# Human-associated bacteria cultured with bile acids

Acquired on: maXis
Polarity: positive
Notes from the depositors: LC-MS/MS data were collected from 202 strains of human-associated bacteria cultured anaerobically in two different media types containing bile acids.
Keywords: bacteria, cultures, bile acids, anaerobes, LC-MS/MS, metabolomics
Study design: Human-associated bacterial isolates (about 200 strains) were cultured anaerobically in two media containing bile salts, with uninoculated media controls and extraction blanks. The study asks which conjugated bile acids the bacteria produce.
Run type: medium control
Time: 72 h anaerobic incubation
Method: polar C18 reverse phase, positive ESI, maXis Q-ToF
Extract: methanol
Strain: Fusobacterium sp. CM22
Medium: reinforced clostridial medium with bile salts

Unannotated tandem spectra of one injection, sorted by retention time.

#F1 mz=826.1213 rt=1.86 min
(188.057 36); (189.059 7); (205.085 18); (419.213 3); (622.031 100); (623.034 15); (644.017 3)

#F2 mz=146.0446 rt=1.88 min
(84.026 3); (91.035 91); (92.039 6); (103.036 5); (115.036 25); (116.040 5); (117.040 54); (118.048 100); (119.051 7); (128.032 5); (136.939 3); (143.057 9); (144.065 52)

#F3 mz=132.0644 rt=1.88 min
(77.018 20); (78.029 7); (79.034 6); (84.940 9); (88.936 7); (89.020 10); (90.028 15); (90.884 11); (95.033 6); (106.047 11); (115.037 32); (117.041 100); (130.048 48); (132.065 49)

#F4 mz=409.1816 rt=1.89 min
(84.062 4); (118.049 4); (144.066 4); (146.045 22); (159.077 3); (188.058 100); (189.058 9); (205.083 13)

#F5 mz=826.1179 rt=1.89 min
(188.058 37); (189.060 3); (205.085 14); (622.029 100); (623.029 15)

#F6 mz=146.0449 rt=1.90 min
(84.062 4); (90.029 5); (91.035 100); (92.039 7); (115.037 13); (116.043 3); (117.041 56); (118.048 60); (127.038 7); (143.057 25); (144.065 28)

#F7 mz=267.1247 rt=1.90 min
(110.052 7); (118.048 7); (120.064 100); (121.068 16); (131.034 5); (146.044 9); (153.090 5); (160.100 5); (166.072 17); (175.107 7); (176.093 6); (183.136 12); (188.057 19); (211.132 21)

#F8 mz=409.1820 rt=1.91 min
(144.066 6); (146.046 23); (159.078 11); (170.049 4); (188.058 100); (189.062 15); (205.084 18)

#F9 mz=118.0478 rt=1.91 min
(75.915 3); (79.014 3); (89.019 30); (90.028 7); (91.035 100); (92.039 21); (94.022 4); (103.036 11); (103.977 3); (115.039 6); (116.029 3); (116.043 3); (118.047 77)

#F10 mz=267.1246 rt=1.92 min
(84.025 7); (84.061 15); (86.076 7); (103.037 5); (120.064 100); (121.066 8); (146.046 8); (158.083 9); (166.072 36); (176.097 9); (183.137 5); (188.058 16); (189.056 5); (211.134 12)

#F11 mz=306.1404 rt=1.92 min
(84.062 5); (91.033 8); (98.043 17); (120.065 28); (129.086 48); (172.096 6); (175.074 7); (188.058 7); (200.094 14); (216.139 7); (217.122 43); (245.118 100); (246.121 11); (304.170 26)

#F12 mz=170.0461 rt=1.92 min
(82.044 3); (83.924 5); (84.939 10); (88.933 4); (90.887 6); (98.079 7); (100.058 4); (115.037 100); (116.042 9); (128.040 4); (140.981 5); (141.043 4); (142.052 43); (170.048 48)

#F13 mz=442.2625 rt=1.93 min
(86.076 40); (110.050 7); (129.087 7); (130.036 7); (185.155 32); (188.058 8); (197.115 7); (200.055 8); (213.076 31); (221.085 8); (230.102 100); (231.108 10); (304.090 8); (329.176 10)

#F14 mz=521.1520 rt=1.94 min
(84.024 46); (86.076 18); (100.001 17); (102.037 33); (130.035 11); (146.011 100); (148.045 12); (188.056 25); (217.058 43); (241.072 20); (244.118 14); (245.048 43); (259.087 29); (263.168 12)

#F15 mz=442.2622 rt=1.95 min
(86.040 6); (86.078 47); (127.068 7); (129.086 8); (133.041 8); (155.066 6); (185.151 18); (188.059 10); (213.074 39); (227.099 7); (230.102 100); (231.100 11); (242.105 7); (244.115 8)

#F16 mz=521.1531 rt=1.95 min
(84.024 11); (100.005 17); (102.035 16); (110.052 10); (130.036 18); (146.011 100); (146.042 8); (147.013 11); (188.060 16); (217.054 25); (218.058 23); (241.070 13); (245.048 33); (259.082 39)

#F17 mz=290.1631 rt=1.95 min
(84.025 65); (84.059 46); (86.077 51); (113.055 21); (129.086 34); (131.064 21); (132.086 45); (143.103 100); (188.059 24); (189.113 29); (192.021 24); (196.064 19); (229.033 20); (240.126 46)

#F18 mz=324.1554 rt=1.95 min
(84.061 22); (86.076 19); (110.055 24); (112.069 18); (120.064 100); (129.086 44); (188.056 18); (209.082 18); (210.115 15); (213.109 19); (222.060 15); (229.145 23); (272.128 29); (322.174 23)

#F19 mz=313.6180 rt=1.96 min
(84.061 21); (86.075 17); (91.037 15); (97.011 23); (104.032 17); (120.062 15); (129.086 22); (136.060 100); (137.064 14); (147.100 14); (188.063 14); (197.114 15); (199.060 26); (232.130 14)

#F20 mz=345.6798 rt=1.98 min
(86.077 55); (102.038 25); (110.055 28); (116.053 54); (118.069 22); (127.071 24); (155.067 29); (157.083 36); (173.117 34); (183.100 71); (189.074 22); (201.111 100); (205.090 52); (262.130 32)

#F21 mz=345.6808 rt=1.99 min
(84.061 27); (86.077 59); (116.054 34); (127.069 34); (129.087 80); (155.066 61); (157.083 100); (173.114 60); (183.099 47); (188.056 29); (201.110 79); (205.088 64); (229.108 32); (262.131 52)

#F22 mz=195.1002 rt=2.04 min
(89.920 8); (97.060 9); (98.041 87); (100.057 8); (107.031 24); (121.976 8); (128.004 10); (135.030 37); (136.033 24); (138.032 9); (154.058 8); (166.995 8); (186.931 11); (195.099 100)

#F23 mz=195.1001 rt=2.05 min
(81.023 7); (84.060 25); (98.041 100); (100.060 12); (103.040 11); (107.031 39); (123.066 9); (135.028 25); (136.032 9); (136.072 6); (149.089 7); (151.074 10); (166.039 6); (195.103 44)

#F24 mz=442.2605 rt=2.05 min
(86.076 20); (130.033 4); (133.046 7); (147.061 12); (169.120 5); (173.114 12); (185.153 11); (186.154 6); (213.075 24); (230.103 100); (231.106 16); (244.120 22); (245.104 6); (302.168 4)

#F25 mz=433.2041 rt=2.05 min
(86.040 11); (86.077 9); (110.052 8); (118.045 5); (129.087 5); (144.069 6); (146.045 32); (147.051 5); (157.084 5); (159.076 6); (187.132 7); (188.058 100); (189.062 13); (205.086 21)

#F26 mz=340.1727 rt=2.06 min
(86.076 32); (101.052 29); (110.054 100); (120.063 57); (127.034 33); (147.062 28); (155.076 22); (175.103 18); (244.120 60); (266.115 84); (288.100 30); (305.127 52); (323.140 69); (324.138 26)

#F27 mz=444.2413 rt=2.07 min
(84.024 7); (86.076 34); (127.070 7); (130.039 9); (147.061 74); (173.119 17); (185.151 34); (201.109 7); (213.075 45); (227.089 8); (230.102 100); (231.108 21); (244.120 67); (245.121 13)

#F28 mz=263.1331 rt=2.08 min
(84.027 9); (84.061 11); (86.077 100); (103.036 8); (110.053 10); (112.065 12); (129.086 10); (130.033 6); (132.066 6); (147.096 13); (157.117 12); (167.067 14); (195.063 9); (244.156 11)

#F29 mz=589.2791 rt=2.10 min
(155.102 13); (187.095 100); (188.094 13); (198.072 13); (202.071 68); (203.074 13); (257.114 10); (268.082 11); (285.110 96); (286.094 27); (303.123 69); (304.123 19); (339.161 13); (384.183 18)

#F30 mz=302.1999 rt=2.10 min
(84.027 19); (84.061 10); (86.077 100); (110.053 11); (113.054 17); (129.086 10); (130.036 14); (132.084 10); (143.065 9); (145.084 12); (183.105 10); (199.171 21); (217.119 9); (245.119 10)

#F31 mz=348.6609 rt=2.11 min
(84.061 32); (86.076 39); (110.054 91); (116.053 69); (120.064 38); (155.079 23); (157.083 100); (158.085 23); (205.088 51); (206.092 23); (207.079 24); (244.115 24); (253.086 31); (341.132 18)

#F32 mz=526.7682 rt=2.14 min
(84.023 22); (113.018 16); (171.094 21); (203.091 100); (223.143 43); (226.109 25); (245.109 18); (251.139 24); (259.154 19); (286.166 23); (341.214 25); (379.204 17); (425.715 21); (525.229 22)

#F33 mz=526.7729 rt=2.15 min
(110.057 27); (129.088 28); (143.067 17); (155.065 27); (157.088 16); (183.063 16); (197.114 19); (203.090 100); (223.143 30); (251.141 27); (341.213 30); (424.710 23); (425.231 16); (436.256 35)

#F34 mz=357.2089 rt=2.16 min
(84.063 20); (86.076 24); (110.054 56); (122.043 16); (127.068 16); (129.088 22); (130.026 18); (136.061 21); (155.068 100); (156.062 14); (171.098 14); (171.110 14); (177.086 14); (183.139 18)

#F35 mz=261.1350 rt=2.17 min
(84.025 48); (84.060 51); (85.027 11); (86.077 100); (104.037 9); (112.070 10); (115.071 10); (120.060 9); (129.085 24); (132.089 9); (195.064 10); (198.103 17); (204.999 10); (244.153 18)

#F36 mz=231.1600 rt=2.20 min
(84.024 24); (84.060 8); (86.077 74); (87.079 5); (110.053 5); (113.054 3); (116.053 100); (117.058 7); (118.058 4); (129.084 4); (132.087 8); (146.046 3)

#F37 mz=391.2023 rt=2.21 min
(84.061 14); (86.077 19); (120.064 19); (129.089 13); (164.092 15); (189.074 28); (198.100 12); (212.116 26); (229.142 15); (230.128 100); (231.133 13); (307.157 24); (309.172 42); (355.183 11)

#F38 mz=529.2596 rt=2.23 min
(84.027 33); (84.060 30); (86.077 31); (110.053 69); (129.087 44); (155.066 32); (178.119 20); (187.057 30); (187.094 100); (203.091 53); (223.143 26); (226.109 29); (240.119 20); (244.123 44)

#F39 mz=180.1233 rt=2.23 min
(84.061 100); (86.076 19); (94.044 8); (97.951 24); (98.990 7); (109.019 6); (117.055 8); (122.940 8); (129.087 16); (134.021 7); (139.082 6); (147.053 7); (152.114 6); (166.106 7)

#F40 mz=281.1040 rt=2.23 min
(84.023 8); (84.061 22); (98.043 8); (103.036 16); (110.053 36); (112.069 11); (114.084 10); (120.064 100); (129.084 15); (130.015 9); (136.060 13); (140.071 13); (166.072 19); (235.100 13)

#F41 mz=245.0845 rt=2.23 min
(82.047 8); (84.062 39); (86.077 19); (97.971 9); (110.053 17); (114.072 8); (115.067 9); (120.064 18); (129.085 13); (141.051 38); (142.053 12); (169.079 10); (197.080 100); (209.084 9)

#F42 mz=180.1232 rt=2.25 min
(84.061 100); (86.078 15); (91.035 7); (97.953 17); (100.914 7); (110.055 12); (112.937 8); (113.947 13); (140.016 7); (141.050 8); (149.064 7); (149.094 6); (159.079 6); (174.932 11)

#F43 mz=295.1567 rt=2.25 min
(84.025 15); (84.061 28); (84.940 5); (86.077 100); (87.078 5); (110.054 32); (120.063 25); (122.056 5); (129.086 11); (130.072 5); (136.061 10); (158.075 4); (166.070 9); (185.120 4)

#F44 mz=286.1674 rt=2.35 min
(84.027 14); (84.061 85); (86.077 62); (110.053 54); (115.070 14); (116.056 24); (120.063 47); (127.070 100); (129.086 52); (130.048 18); (136.059 26); (143.105 17); (155.066 22); (229.144 52)

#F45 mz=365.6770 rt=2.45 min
(84.024 24); (84.061 59); (86.077 68); (110.054 26); (116.055 24); (120.064 91); (129.086 63); (136.060 33); (147.099 31); (167.068 76); (171.098 41); (217.120 42); (244.155 100); (338.175 25)

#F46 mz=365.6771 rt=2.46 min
(84.060 18); (86.077 94); (110.053 38); (115.070 26); (120.064 64); (129.086 81); (136.060 36); (147.096 25); (167.068 100); (169.121 19); (182.071 18); (217.126 29); (226.147 28); (244.156 83)

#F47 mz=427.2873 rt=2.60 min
(86.077 34); (116.053 4); (120.064 7); (129.086 5); (169.120 10); (183.137 7); (185.152 13); (197.092 4); (197.116 4); (211.131 4); (215.128 100); (216.132 14); (217.129 5); (229.144 13)

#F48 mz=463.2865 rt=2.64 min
(84.061 22); (86.076 100); (101.052 21); (102.037 18); (118.070 47); (129.086 64); (157.084 22); (198.112 17); (226.107 89); (227.109 21); (229.144 74); (231.158 32); (263.128 18); (339.196 65)

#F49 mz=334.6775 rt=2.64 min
(86.077 46); (120.063 8); (125.054 15); (141.087 14); (143.102 16); (156.087 20); (167.068 27); (184.095 24); (195.065 10); (201.111 100); (202.116 7); (212.091 57); (229.144 48); (309.138 10)

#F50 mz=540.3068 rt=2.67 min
(86.077 20); (155.104 8); (183.101 8); (195.100 7); (200.127 66); (201.132 7); (215.127 100); (216.131 13); (228.124 13); (294.174 7); (308.189 12); (391.227 8); (409.239 10); (537.301 10)

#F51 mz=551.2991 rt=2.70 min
(86.077 9); (126.038 4); (136.060 4); (183.136 4); (195.104 5); (200.128 43); (228.124 12); (229.144 44); (230.148 4); (326.200 100); (327.205 9); (389.203 4); (437.733 17); (438.232 8)

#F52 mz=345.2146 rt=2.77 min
(86.076 19); (110.054 83); (116.053 18); (138.050 9); (178.121 15); (183.137 10); (206.118 6); (223.144 69); (224.149 9); (229.144 34); (230.146 6); (251.140 100); (252.142 18); (330.184 6)

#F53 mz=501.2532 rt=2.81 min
(86.077 17); (136.061 14); (155.068 15); (173.115 20); (183.135 21); (213.077 24); (215.128 14); (229.144 15); (230.103 100); (233.119 12); (261.114 11); (337.216 23); (340.156 11); (365.213 11)

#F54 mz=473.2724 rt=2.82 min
(86.076 9); (116.054 4); (120.064 19); (129.087 4); (183.138 8); (211.134 4); (217.122 37); (218.125 5); (229.144 100); (230.147 12); (245.124 8); (263.134 4)

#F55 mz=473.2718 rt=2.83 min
(86.078 8); (104.034 3); (110.053 8); (120.063 13); (132.066 3); (169.120 5); (183.136 8); (211.128 3); (217.123 40); (229.143 100); (230.147 12); (245.117 10); (263.128 5); (376.213 3)

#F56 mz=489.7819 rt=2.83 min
(86.077 31); (120.066 11); (173.114 45); (213.116 11); (226.109 42); (229.144 95); (230.147 22); (245.119 26); (326.201 100); (327.207 14); (340.154 62); (341.154 18); (425.246 18); (453.240 24)

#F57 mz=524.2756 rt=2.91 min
(86.076 7); (120.065 5); (171.136 54); (172.138 7); (199.132 22); (229.146 6); (245.107 7); (376.679 42); (377.177 19); (377.677 6); (425.205 100); (425.704 44); (426.204 17); (508.240 10)

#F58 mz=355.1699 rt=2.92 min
(86.075 29); (120.062 26); (171.134 100); (172.098 29); (177.089 32); (257.074 37); (265.109 26); (286.076 29); (297.134 39); (300.088 25); (305.151 54); (320.142 78); (332.170 30); (345.663 28)

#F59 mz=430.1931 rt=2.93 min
(84.026 11); (86.076 17); (120.061 15); (146.049 12); (287.147 9); (310.151 43); (316.129 12); (330.126 10); (380.656 100); (381.159 43); (407.188 13); (407.693 9); (423.187 11); (430.193 38)

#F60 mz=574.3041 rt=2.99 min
(86.076 27); (110.054 37); (116.054 67); (173.112 17); (187.095 100); (197.115 16); (211.131 33); (215.090 22); (223.151 16); (229.139 26); (251.141 20); (326.196 19); (449.207 17); (497.770 17)

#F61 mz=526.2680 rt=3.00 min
(120.064 17); (136.061 15); (155.067 15); (171.137 16); (217.119 16); (229.142 100); (245.119 19); (343.157 20); (361.166 14); (371.152 24); (383.219 15); (399.196 20); (425.205 23); (426.211 14)

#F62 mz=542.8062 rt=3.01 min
(86.076 32); (120.065 24); (183.134 26); (197.117 37); (212.091 71); (213.147 23); (215.129 28); (229.143 26); (230.101 30); (244.116 23); (245.120 24); (263.131 94); (296.186 52); (360.185 100)

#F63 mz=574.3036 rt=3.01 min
(86.043 21); (86.076 41); (88.020 22); (110.055 38); (120.064 38); (129.085 22); (187.095 100); (215.094 63); (217.124 22); (229.106 23); (229.142 34); (326.202 25); (341.171 21); (366.178 33)

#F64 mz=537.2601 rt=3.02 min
(120.063 100); (129.085 58); (198.100 87); (207.102 64); (229.143 72); (235.136 70); (246.118 74); (313.147 79); (361.163 72); (379.187 70); (405.204 72); (409.222 54); (495.244 61); (510.247 54)

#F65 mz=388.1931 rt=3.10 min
(120.062 17); (126.038 11); (171.135 100); (197.118 21); (199.136 13); (278.090 11); (304.125 11); (305.147 15); (320.131 11); (346.668 29); (360.150 14); (361.659 22); (368.667 38); (384.660 33)

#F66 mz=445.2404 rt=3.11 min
(120.063 10); (127.070 12); (136.060 100); (155.067 24); (217.122 37); (229.143 83); (235.133 34); (245.119 33); (263.131 11); (286.166 29); (383.223 41); (384.229 9); (399.199 23); (400.200 10)

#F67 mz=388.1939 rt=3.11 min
(120.063 32); (171.135 100); (297.134 29); (320.132 34); (345.660 22); (346.668 18); (360.151 28); (361.659 33); (362.157 38); (368.666 66); (369.165 32); (369.672 22); (384.660 33); (385.163 43)

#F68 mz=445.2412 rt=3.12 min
(127.069 9); (136.060 100); (155.066 22); (217.121 42); (229.144 66); (230.149 9); (235.133 42); (236.136 9); (245.118 32); (263.129 10); (286.169 25); (383.225 37); (384.224 8); (399.197 21)

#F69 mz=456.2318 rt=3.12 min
(120.064 10); (136.061 100); (137.066 11); (217.120 4); (229.111 3); (229.140 5); (235.134 39); (236.139 6); (292.119 5); (293.124 3); (325.158 4); (333.059 3); (405.205 7); (439.195 6)

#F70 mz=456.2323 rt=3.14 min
(84.023 6); (119.033 6); (120.064 8); (136.060 100); (137.064 12); (171.099 5); (219.139 6); (229.148 10); (235.133 59); (236.134 16); (325.160 11); (383.229 9); (393.188 6); (439.194 9)

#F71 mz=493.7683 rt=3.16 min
(116.054 71); (117.060 24); (136.060 100); (183.135 31); (211.130 18); (229.145 21); (235.135 71); (252.120 18); (263.128 19); (337.216 74); (338.219 29); (365.212 65); (399.198 44); (480.279 22)

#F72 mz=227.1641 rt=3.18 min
(84.942 11); (85.063 12); (86.077 100); (98.079 22); (109.070 14); (110.005 11); (141.085 12); (151.046 12); (153.047 12); (154.145 48); (182.023 14); (182.140 24); (186.986 11); (216.924 11)

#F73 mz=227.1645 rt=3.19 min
(86.041 7); (86.076 100); (87.079 9); (112.094 7); (113.098 4); (114.072 28); (115.040 4); (126.073 7); (149.059 5); (154.144 31); (155.145 9); (162.991 4); (199.169 10); (227.164 9)

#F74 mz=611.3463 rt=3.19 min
(86.077 20); (110.053 12); (116.054 9); (197.115 17); (245.103 100); (246.105 24); (296.187 18); (342.177 18); (343.178 8); (367.264 8); (395.260 19); (455.258 13); (492.323 8); (583.322 17)

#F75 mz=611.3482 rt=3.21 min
(84.027 5); (86.078 20); (101.053 7); (169.119 10); (197.116 21); (245.103 100); (246.110 8); (296.190 17); (342.174 15); (455.262 14); (472.292 5); (492.316 5); (555.327 6); (583.320 24)

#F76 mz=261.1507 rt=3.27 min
(86.080 5); (91.035 9); (93.052 7); (103.037 6); (105.051 18); (113.020 8); (114.074 18); (120.064 100); (121.067 15); (132.066 10); (188.129 39); (216.127 13); (233.154 7); (244.036 5)

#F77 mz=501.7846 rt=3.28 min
(86.077 36); (136.060 40); (155.067 28); (185.151 75); (213.149 59); (217.122 48); (229.146 100); (233.120 28); (245.118 39); (268.157 23); (286.167 29); (358.203 27); (383.225 70); (399.198 27)

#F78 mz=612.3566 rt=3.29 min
(86.078 33); (120.065 21); (169.119 31); (171.135 41); (199.096 25); (199.135 72); (227.093 50); (245.105 100); (342.175 30); (344.174 98); (453.207 23); (455.265 45); (472.287 19); (583.322 70)

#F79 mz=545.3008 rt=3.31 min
(120.064 25); (136.061 24); (155.071 48); (173.115 67); (201.115 58); (202.116 24); (229.143 100); (230.146 33); (245.121 33); (286.167 48); (300.182 37); (383.221 84); (384.229 25); (399.188 20)

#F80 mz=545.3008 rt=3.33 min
(86.077 25); (116.051 21); (136.060 18); (173.115 41); (183.135 15); (201.110 68); (217.122 14); (229.145 100); (244.124 15); (286.168 51); (383.225 67); (384.226 21); (428.673 16); (453.202 16)

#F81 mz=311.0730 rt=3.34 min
(92.030 17); (108.027 34); (141.037 15); (144.061 8); (144.890 7); (154.049 13); (155.996 73); (156.064 100); (157.061 9); (173.047 13); (182.081 12); (245.092 23); (295.097 27); (311.072 37)

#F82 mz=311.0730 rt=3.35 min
(92.031 27); (108.026 37); (109.028 3); (127.033 5); (154.047 8); (155.053 5); (155.997 40); (156.062 100); (157.067 7); (173.044 5); (218.011 14); (245.093 14); (295.100 3); (311.073 23)

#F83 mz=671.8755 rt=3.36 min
(120.061 10); (169.120 48); (197.115 48); (296.191 100); (297.193 11); (341.174 15); (344.175 22); (395.259 25); (413.160 10); (426.707 16); (435.180 14); (452.879 12); (583.334 12); (671.876 16)

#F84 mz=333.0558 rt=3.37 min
(92.028 9); (111.024 10); (130.049 78); (140.100 10); (188.061 12); (188.906 11); (215.018 10); (223.078 10); (238.944 14); (272.115 10); (317.116 9); (320.085 10); (323.005 10); (333.056 100)

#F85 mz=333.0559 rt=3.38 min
(84.942 8); (130.050 54); (137.976 9); (160.059 8); (167.956 8); (170.041 10); (173.112 8); (177.084 7); (218.010 8); (242.042 11); (243.059 9); (281.067 8); (302.064 10); (333.056 100)

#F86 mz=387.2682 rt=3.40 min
(167.081 4); (177.074 5); (178.107 45); (179.113 11); (196.117 12); (205.121 100); (206.120 30); (215.015 5); (215.119 7); (224.926 6); (288.045 5); (328.198 4); (337.091 4); (360.029 6)

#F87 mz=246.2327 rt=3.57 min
(84.937 2); (85.082 2); (88.057 18); (89.058 2); (100.007 2); (102.072 6); (106.069 6); (107.073 2); (121.068 2); (200.086 2); (202.201 5); (228.221 12); (229.228 6); (246.234 100)

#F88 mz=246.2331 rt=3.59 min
(83.070 4); (84.939 7); (88.057 19); (96.062 4); (106.067 14); (148.987 3); (172.957 3); (175.110 3); (177.036 5); (202.200 4); (203.216 4); (215.075 3); (228.219 5); (246.233 100)

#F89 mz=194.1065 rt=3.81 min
(98.053 8); (100.057 8); (107.030 37); (108.926 8); (126.098 7); (135.027 100); (136.033 13); (147.040 9); (151.053 6); (154.067 9); (160.912 6); (163.022 6); (176.996 8); (194.103 13)

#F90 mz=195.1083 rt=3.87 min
(77.016 6); (91.033 13); (98.039 8); (105.026 6); (107.032 100); (107.112 6); (108.036 7); (126.113 6); (135.029 90); (136.032 10); (138.050 11); (152.071 5); (152.922 7); (168.889 6)

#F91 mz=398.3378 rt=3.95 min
(129.082 10); (177.967 10); (188.901 17); (222.031 14); (226.028 11); (258.144 10); (271.314 10); (301.075 13); (316.981 11); (337.041 10); (356.960 11); (388.940 10); (396.233 12); (398.337 100)
